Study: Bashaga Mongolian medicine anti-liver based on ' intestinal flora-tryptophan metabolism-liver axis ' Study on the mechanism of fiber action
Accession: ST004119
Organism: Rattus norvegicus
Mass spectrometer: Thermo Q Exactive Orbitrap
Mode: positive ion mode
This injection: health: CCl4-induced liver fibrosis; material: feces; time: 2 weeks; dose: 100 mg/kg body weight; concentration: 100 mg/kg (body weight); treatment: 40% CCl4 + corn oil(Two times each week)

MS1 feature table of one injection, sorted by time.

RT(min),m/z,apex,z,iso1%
3.75,367.2482,4.7e5,-,-
3.75,157.1013,4.4e5,-,-
3.75,293.1382,4.3e5,-,-
3.75,205.1224,4.1e5,-,-
3.75,217.1224,4.1e5,-,-
3.75,339.1794,4.1e5,-,-
3.75,496.3041,3.9e5,-,-
3.75,223.1329,3.9e5,-,-
3.75,424.3054,3.9e5,-,-
3.75,299.1850,3.5e5,-,-
3.75,345.2274,3.4e5,-,-
3.75,319.1905,3.1e5,-,-
3.75,145.0649,2.6e5,-,-
3.75,214.2165,2.3e5,-,-
3.79,309.2059,2.6e6,1,19
3.79,149.0598,2.5e6,-,-
3.79,348.1441,2.4e6,-,-
3.79,385.0368,2.2e6,-,-
3.79,291.1953,2.1e6,1,18
3.79,177.0547,1.7e6,-,-
3.79,208.0969,1.7e6,-,-
3.79,295.2266,1.4e6,-,-
3.79,331.2478,1.1e6,-,-
3.79,168.1020,1.0e6,-,-
3.79,317.2111,1.0e6,-,-
3.79,323.1967,9.7e5,-,-
3.79,136.0758,9.6e5,-,-
3.79,335.1852,8.1e5,-,-
3.79,235.1328,8.0e5,-,-
3.79,195.0653,8.0e5,-,-
3.79,371.1489,7.6e5,-,-
3.79,235.0965,7.0e5,-,-
3.79,123.0443,6.8e5,-,-
3.79,503.4210,6.6e5,-,-
3.79,448.2798,6.6e5,-,-
3.79,432.2961,6.5e5,-,-
3.79,277.1434,5.7e5,-,-
3.79,371.2421,5.6e5,-,-
3.79,336.2532,5.1e5,-,-
3.79,153.0547,4.8e5,-,-
3.79,121.0651,4.4e5,-,-
3.79,519.3796,3.7e5,-,-
3.79,287.1641,3.4e5,-,-
3.79,311.1850,3.2e5,-,-
3.79,384.2375,2.7e5,-,-
3.82,439.3179,2.5e6,1,21
3.82,197.0810,1.1e6,-,-
3.82,351.2164,1.1e6,1,28
3.82,359.1487,1.0e6,-,-
3.82,182.0813,9.9e5,-,-
3.82,151.0755,8.3e5,-,-
3.82,469.1495,7.8e5,-,-
3.82,239.1641,7.6e5,-,-
3.82,452.3231,7.5e5,-,-
3.82,413.2511,6.2e5,-,-
3.82,383.2050,6.1e5,-,-
3.82,263.1642,5.9e5,-,-
3.82,530.3148,5.4e5,-,-
3.82,273.1680,4.9e5,-,-
3.82,425.2148,4.3e5,-,-
3.82,493.3156,3.3e5,-,-
3.82,281.1381,3.1e5,-,-
3.82,357.2059,3.0e5,-,-
3.82,437.2527,2.7e5,-,-
3.86,393.2745,2.8e6,-,-
3.86,233.1536,2.6e6,-,-
3.86,472.2441,1.8e6,1,26
3.86,311.2216,1.8e6,1,23
3.86,655.3217,1.5e6,-,-
3.86,319.1653,1.3e6,-,-
3.86,345.1334,1.2e6,-,-
3.86,207.1016,1.0e6,-,-
3.86,251.1277,8.3e5,-,-
3.86,436.2687,7.5e5,-,-
3.86,273.2212,7.2e5,-,-
3.86,405.1904,7.0e5,-,-
3.86,355.2479,5.6e5,-,-
3.86,577.3017,5.5e5,-,-
3.86,238.1073,5.4e5,-,-
3.86,189.0911,5.2e5,-,-
3.86,241.1435,4.6e5,-,-
3.86,299.2005,4.6e5,-,-
3.86,401.3055,4.5e5,-,-
3.86,455.2790,4.3e5,-,-
3.86,427.2312,4.1e5,-,-
3.86,343.2267,4.1e5,-,-
3.86,464.3104,4.1e5,-,-
3.86,407.2051,3.4e5,-,-
3.89,474.2600,2.6e6,1,27
3.89,494.3100,1.4e6,-,-
3.89,237.1849,1.4e6,-,-
3.89,883.4113,1.3e6,1,59
3.89,333.2424,1.2e6,-,-
3.89,265.1798,1.1e6,-,-
3.89,347.2428,1.0e6,-,-
3.89,476.2998,8.7e5,-,-
3.89,329.2319,6.6e5,-,-
3.89,283.1903,6.6e5,-,-
3.89,125.0963,4.5e5,-,-
3.89,637.2753,2.7e5,-,-
